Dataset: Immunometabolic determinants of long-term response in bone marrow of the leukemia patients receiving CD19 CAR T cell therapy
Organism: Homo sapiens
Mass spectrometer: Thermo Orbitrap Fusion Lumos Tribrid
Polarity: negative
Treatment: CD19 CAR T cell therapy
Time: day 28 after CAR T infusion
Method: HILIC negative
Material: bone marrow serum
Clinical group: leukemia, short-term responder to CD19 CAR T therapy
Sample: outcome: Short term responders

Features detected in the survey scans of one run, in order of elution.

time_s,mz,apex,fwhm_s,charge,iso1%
345,134.061,7.7e4,4,-,-
345,181.000,7.2e4,17,-,-
346,558.100,2.6e5,2,-,-
346,511.303,1.1e5,3,-,-
346,548.233,8.7e4,2,-,-
346,254.063,7.4e4,12,-,-
346,313.120,2.1e5,2,-,-
346,530.310,1.6e5,3,-,-
347,507.224,7.7e5,3,1,28
347,557.122,7.5e5,2,1,32
347,579.105,9.3e4,2,-,-
347,172.958,3.6e5,9,-,-
347,147.066,1.4e5,13,-,-
347,529.206,1.1e5,2,-,-
347,446.292,1.1e5,3,-,-
347,660.223,1.1e5,2,-,-
347,269.151,8.3e4,3,-,-
347,178.297,7.6e4,4,-,-
348,217.003,4.8e5,13,1,7
348,328.162,2.3e5,2,2,35
348,234.976,1.2e5,12,-,-
348,154.947,1.1e5,9,-,-
348,193.062,9.9e4,3,-,-
348,514.285,7.8e4,2,-,-
348,243.171,7.5e4,5,-,-
348,310.187,3.4e5,3,-,-
348,583.257,2.6e5,3,1,41
348,196.994,2.3e5,8,-,-
348,266.161,2.0e5,3,-,-
348,302.042,1.6e5,4,-,-
348,111.031,1.1e5,10,-,-
348,215.010,1.0e5,5,-,-
348,294.156,7.5e4,4,-,-
348,188.093,6.9e4,4,-,-
349,123.020,1.5e5,11,-,-
349,154.037,1.3e5,8,-,-
349,269.135,1.2e5,3,-,-
349,188.035,2.8e5,3,-,-
349,530.310,2.4e5,3,1,28
349,190.054,1.6e5,3,-,-
349,287.612,1.3e5,3,2,26
349,305.060,7.1e4,5,-,-
349,163.061,7.1e4,7,-,-
350,119.017,7.2e5,35,-,-
350,444.276,5.0e5,3,-,-
350,179.046,9.8e4,3,-,-
350,574.337,7.6e4,2,-,-
350,94.981,3.8e5,6,-,-
350,96.976,8.4e4,8,-,-
351,101.024,3.9e5,19,-,-
351,208.935,3.6e5,2,-,-
351,210.932,1.4e5,2,-,-
351,160.999,1.1e5,2,-,-
351,117.929,3.9e5,5,1,8
351,146.966,2.0e5,3,-,-
352,114.934,1.7e5,5,-,-
352,119.947,1.7e5,3,-,-
352,239.009,1.1e5,2,-,-
352,391.042,1.1e5,2,-,-
352,216.854,1.1e5,3,-,-
352,161.914,9.9e4,3,-,-
352,506.266,9.2e4,4,1,40
352,383.135,8.3e4,2,-,-
352,116.932,8.3e4,5,-,-
353,199.805,8.0e5,3,-,-
353,263.950,7.5e5,3,1,9
353,194.906,4.2e5,6,-,-
353,484.284,3.4e5,2,-,-
353,227.044,2.9e5,3,-,-
353,160.936,2.6e5,5,-,-
353,166.018,2.4e5,11,-,-
353,557.122,2.1e5,2,-,-
353,215.033,2.0e5,3,-,-
353,236.953,1.8e5,3,-,-
353,201.802,1.7e5,3,-,-
353,168.836,1.6e5,3,-,-
353,79.957,1.6e5,5,-,-
353,329.153,1.3e5,3,-,-
353,172.831,1.2e5,3,-,-
353,511.303,1.2e5,2,-,-
353,200.033,9.7e4,3,-,-
353,229.041,9.6e4,3,-,-
353,167.837,9.5e4,4,-,-
353,150.887,9.1e4,2,-,-
353,199.038,9.1e4,3,-,-
353,315.023,9.0e4,6,-,-
353,192.030,8.9e4,5,-,-
353,152.884,8.7e4,3,-,-
353,238.913,8.5e4,3,-,-
353,202.030,8.5e4,3,-,-
353,281.129,8.2e4,3,-,-
353,182.950,8.0e4,3,-,-
353,185.022,7.4e4,3,-,-
353,94.925,1.1e6,3,-,-
353,132.900,9.2e5,4,-,-
353,153.869,7.2e5,4,-,-
353,176.039,7.1e5,3,-,-
353,155.866,4.4e5,4,-,-
353,465.250,4.0e5,2,1,22
353,239.905,3.9e5,2,1,11
353,469.162,3.6e5,3,1,31
353,144.870,3.6e5,3,-,-
353,128.999,3.5e5,3,-,-
353,191.020,3.4e5,5,-,-
353,146.867,3.1e5,3,-,-
353,213.017,3.1e5,3,-,-
353,170.833,2.9e5,3,-,-
353,183.139,2.6e5,4,-,-
353,164.839,2.6e5,3,-,-
353,130.996,2.5e5,3,-,-
353,443.082,2.5e5,4,1,18
353,162.843,2.4e5,3,-,-
353,507.223,2.3e5,3,-,-
353,432.276,2.3e5,2,-,-
353,173.004,2.1e5,5,-,-
353,223.029,2.0e5,3,-,-
353,307.119,2.0e5,3,-,-
353,225.026,1.8e5,3,-,-
353,425.172,1.6e5,3,-,-
353,163.040,1.6e5,3,-,-
353,445.279,1.6e5,3,-,-
353,96.922,1.5e5,3,-,-
353,138.890,1.5e5,4,-,-
353,195.045,1.5e5,3,-,-
353,108.902,1.4e5,3,-,-
353,371.105,1.4e5,3,-,-
353,369.156,1.4e5,3,-,-
353,157.037,1.4e5,3,-,-
353,169.834,1.2e5,4,-,-
353,215.014,1.2e5,3,-,-
353,166.835,1.2e5,3,-,-
353,220.971,1.1e5,3,-,-
353,269.055,1.0e5,3,-,-
353,225.052,9.5e4,5,-,-
353,148.864,9.3e4,3,-,-
353,110.899,8.6e4,3,-,-
353,214.996,8.5e4,5,-,-
353,227.129,8.5e4,3,-,-
353,159.103,8.4e4,4,-,-
353,501.040,8.3e4,3,-,-
353,196.029,8.3e4,4,-,-
353,154.869,8.2e4,4,-,-
353,365.164,8.0e4,2,-,-
353,137.987,7.8e4,5,-,-
353,263.105,7.6e4,3,-,-
353,175.001,7.5e4,5,-,-
354,505.208,9.8e5,2,1,29
354,309.101,6.5e5,2,-,-
354,267.073,2.5e5,4,1,15
354,261.892,2.2e5,4,-,-
354,288.620,1.9e5,4,2,33
354,263.889,1.4e5,4,-,-
354,116.010,1.1e5,8,-,-
354,115.004,1.0e5,8,-,-
354,255.114,9.9e4,8,-,-
354,96.970,7.1e4,4,-,-
354,255.822,1.0e6,4,-,-
354,257.819,9.7e5,4,-,-
354,259.816,3.3e5,4,-,-
354,219.845,1.5e5,5,-,-
354,221.842,1.1e5,4,-,-
355,158.082,1.8e5,3,-,-
355,70.946,4.1e5,3,-,-
355,166.132,3.9e5,3,1,7
356,357.183,8.0e4,3,2,36
356,447.276,1.0e5,4,1,24
357,139.984,7.1e5,7,1,2
360,170.082,3.1e5,3,1,9
361,70.946,4.9e5,2,-,-
361,470.088,1.7e5,2,-,-
362,70.946,6.1e5,4,-,-
362,72.943,5.2e5,2,-,-
362,142.973,3.3e5,15,-,-
362,89.970,2.6e5,14,-,-
362,195.976,2.0e5,14,-,-
362,193.979,1.5e5,14,-,-
362,125.946,1.2e5,15,-,-
362,144.970,1.1e5,15,-,-
362,197.973,1.0e5,14,-,-
362,106.923,8.0e4,14,-,-
363,87.973,3.6e5,15,-,-
363,75.009,3.5e5,34,-,-
363,140.976,3.3e5,15,-,-
363,123.949,1.2e5,14,-,-
364,72.943,5.8e5,9,-,-
364,132.868,2.0e5,9,-,-
364,134.865,1.3e5,9,-,-
364,108.920,7.9e4,14,-,-
365,74.940,1.2e5,15,-,-
365,70.946,6.6e5,8,-,-
366,121.044,5.6e5,12,1,5
367,75.009,7.3e5,18,-,-
367,103.040,1.4e6,16,-,-
367,428.077,1.1e6,3,1,16
367,129.056,6.9e5,11,1,6
367,151.071,2.8e5,15,-,-
367,121.078,1.8e5,12,-,-
367,152.117,1.1e5,17,-,-
367,122.084,1.0e5,14,-,-
367,162.982,9.6e4,16,-,-
367,470.088,7.3e4,2,-,-
368,160.842,4.2e5,13,-,-
368,222.077,1.9e5,2,-,-
368,208.935,1.2e5,8,-,-
368,631.242,8.4e4,3,1,35
368,210.931,8.1e4,3,-,-
368,150.889,7.5e4,3,-,-
368,162.839,3.9e5,11,-,-
368,619.290,1.9e5,3,-,-
368,145.062,1.4e5,3,-,-
368,221.842,1.1e5,12,-,-
368,164.836,9.8e4,19,-,-
368,156.945,8.9e4,14,-,-
368,599.321,8.5e4,2,-,-
369,112.989,1.3e5,16,-,-
369,113.994,9.7e4,14,-,-
369,443.082,9.6e4,7,-,-
369,385.151,9.0e4,3,-,-
369,225.113,7.2e4,7,-,-
370,255.822,1.1e6,13,-,-
370,128.999,7.5e5,4,-,-
370,130.996,5.1e5,3,-,-
370,223.029,5.0e5,3,-,-
370,225.026,4.6e5,3,-,-
370,464.302,1.7e5,4,1,29
370,227.023,1.6e5,2,-,-
370,132.993,8.5e4,3,-,-
370,230.997,7.4e4,7,-,-
370,156.912,1.9e5,10,-,-
370,167.046,1.4e5,2,-,-
370,158.910,1.1e5,10,-,-
370,112.923,9.8e4,8,-,-
371,257.819,1.0e6,12,-,-
371,350.058,9.2e4,3,-,-
371,259.816,3.6e5,13,-,-
371,159.939,2.4e5,14,1,12
371,219.845,1.5e5,13,-,-
371,314.082,1.4e5,4,1,13
371,595.290,1.1e5,3,-,-
371,258.819,7.0e4,13,-,-
372,324.060,1.6e5,5,-,-
372,368.049,1.3e5,5,-,-
372,256.822,8.0e4,8,-,-
372,367.065,1.9e5,5,-,-
372,171.114,1.8e5,3,-,-
372,311.169,1.7e5,38,-,-
372,160.936,1.6e5,12,-,-
372,325.184,1.5e5,38,1,22
372,252.045,1.3e5,3,-,-
372,219.077,1.2e5,5,-,-
372,96.970,1.1e5,12,-,-
372,145.062,9.6e4,3,-,-
372,571.290,9.3e4,2,-,-
372,178.297,9.1e4,3,-,-
372,288.071,8.3e4,3,-,-
372,481.245,8.3e4,3,-,-
372,469.014,8.1e4,7,-,-
372,297.153,6.9e4,12,-,-
373,507.321,1.4e6,2,1,26
373,493.305,1.0e6,2,1,23
373,122.985,5.6e5,2,-,-
373,233.078,4.8e5,4,1,9
373,143.046,4.1e5,4,-,-
373,136.898,3.0e5,11,1,11
373,78.959,2.6e5,3,-,-
373,565.280,2.4e5,3,1,28
373,448.247,1.6e5,2,-,-
373,296.074,1.4e5,4,-,-
373,250.039,1.3e5,3,-,-
373,181.000,1.2e5,12,-,-
373,300.040,1.2e5,10,-,-
373,242.176,1.1e5,12,-,-
373,157.037,9.2e4,10,-,-
373,237.113,8.7e4,8,-,-
373,515.287,8.7e4,3,-,-
373,339.200,7.7e4,11,-,-
373,601.257,7.5e4,2,-,-
373,134.906,7.0e4,8,-,-
373,123.902,1.5e5,14,-,-
374,187.038,9.3e5,7,1,6
374,218.093,8.9e4,12,-,-
374,151.061,3.0e5,6,-,-
374,129.994,7.1e4,9,-,-
376,134.898,7.3e5,12,-,-
376,265.119,2.6e5,3,-,-
376,223.098,7.8e4,4,-,-
376,526.249,4.4e5,3,1,31
376,262.620,2.8e5,3,2,33
376,302.115,1.3e5,3,-,-
377,94.925,1.2e6,22,-,-
377,327.099,1.1e6,3,1,17
377,138.890,3.0e5,13,-,-
377,278.055,2.2e5,3,-,-
377,173.004,2.1e5,9,-,-
377,116.932,1.1e5,10,-,-
377,253.135,1.1e5,11,-,-
377,280.052,8.9e4,3,-,-
377,329.153,7.4e4,9,-,-
377,181.838,7.1e4,5,-,-
377,153.869,1.3e6,12,-,-
377,155.866,8.6e5,11,-,-
377,293.176,6.3e5,42,1,20
377,239.905,3.8e5,10,-,-
377,170.833,3.2e5,19,-,-
377,241.903,2.5e5,9,-,-
377,96.922,2.2e5,12,-,-
377,168.836,1.9e5,19,-,-
377,172.831,1.9e5,7,-,-
377,170.082,1.7e5,9,-,-
377,154.869,1.6e5,12,-,-
377,221.155,1.5e5,43,-,-
377,443.156,1.5e5,2,-,-
377,157.863,1.4e5,9,-,-
377,220.971,1.4e5,9,-,-
377,174.840,1.2e5,4,-,-
377,179.038,1.1e5,13,-,-
377,156.866,9.7e4,10,-,-
377,150.890,9.6e4,11,-,-
377,213.017,9.0e4,9,-,-
377,118.900,8.5e4,11,-,-
377,253.083,8.4e4,3,-,-
377,167.837,7.3e4,21,-,-
377,204.825,7.1e4,7,-,-
377,345.060,7.0e4,9,-,-
377,159.041,7.0e4,16,-,-
377,151.874,7.0e4,10,-,-
377,213.113,6.9e4,6,-,-
378,144.870,3.7e5,11,-,-
378,146.867,3.4e5,11,-,-
378,162.843,3.1e5,9,-,-
378,164.839,3.1e5,9,-,-
378,108.902,2.0e5,12,-,-
378,236.105,1.8e5,12,-,-
378,166.836,1.7e5,10,-,-
378,110.899,1.3e5,12,-,-
378,172.843,1.2e5,4,-,-
378,371.105,1.1e5,10,-,-
378,148.864,1.1e5,11,-,-
378,152.884,1.0e5,18,-,-
378,175.001,9.7e4,10,-,-
378,179.841,8.0e4,7,-,-
378,141.017,9.9e5,12,-,-
378,117.929,5.3e5,27,1,7
378,265.947,2.3e5,28,-,-
378,236.953,2.1e5,6,-,-
378,195.045,2.1e5,17,-,-
378,217.003,2.0e5,12,-,-
378,169.834,9.5e4,20,-,-
378,112.015,7.4e4,14,-,-
378,269.140,7.0e4,5,-,-
379,263.950,6.6e5,28,-,-
379,464.302,4.5e5,5,1,25
379,255.087,2.1e5,3,-,-
379,150.887,1.0e5,8,-,-
379,174.829,7.1e4,8,-,-
379,306.058,2.9e5,4,-,-
379,279.039,1.7e5,3,-,-
379,246.992,1.0e5,5,-,-
379,71.014,9.8e4,2,-,-
379,360.998,8.6e4,3,-,-
379,244.059,8.1e4,3,-,-
380,153.031,1.3e6,3,1,5
380,378.242,4.6e5,3,1,21
380,342.988,1.7e5,4,1,20
380,301.021,1.2e5,4,-,-
380,183.041,1.1e5,3,-,-
380,133.051,9.3e4,5,-,-
380,110.025,7.9e4,18,-,-
381,221.852,8.4e4,21,-,-
381,155.952,3.0e5,5,-,-
381,71.014,1.8e5,5,-,-
381,213.889,1.6e5,6,-,-
381,241.974,1.5e5,5,-,-
381,215.886,1.1e5,6,-,-
381,248.917,1.0e5,4,-,-
381,173.963,8.9e4,5,-,-
381,100.926,8.1e4,6,-,-
382,221.012,1.3e6,3,1,4
382,186.046,8.9e5,4,1,11
382,87.009,8.7e5,33,1,5
382,99.926,6.7e5,11,-,-
382,201.038,4.6e5,5,1,14
382,201.802,3.3e5,17,-,-
382,293.034,2.7e5,3,-,-
382,100.934,2.2e5,5,-,-
382,193.815,1.6e5,16,-,-
382,188.950,1.5e5,5,-,-
382,551.250,1.2e5,6,-,-
382,270.976,1.0e5,5,-,-
382,82.030,8.8e4,4,-,-
382,326.894,8.4e4,5,-,-
382,380.258,7.8e4,3,-,-
382,88.129,7.3e4,6,-,-
382,115.021,1.7e5,5,-,-
382,527.214,1.5e5,3,-,-
382,327.099,1.2e5,2,-,-
382,566.221,8.6e4,2,-,-
383,144.067,1.6e5,7,-,-
383,219.855,1.1e5,20,-,-
383,213.004,8.1e4,6,-,-
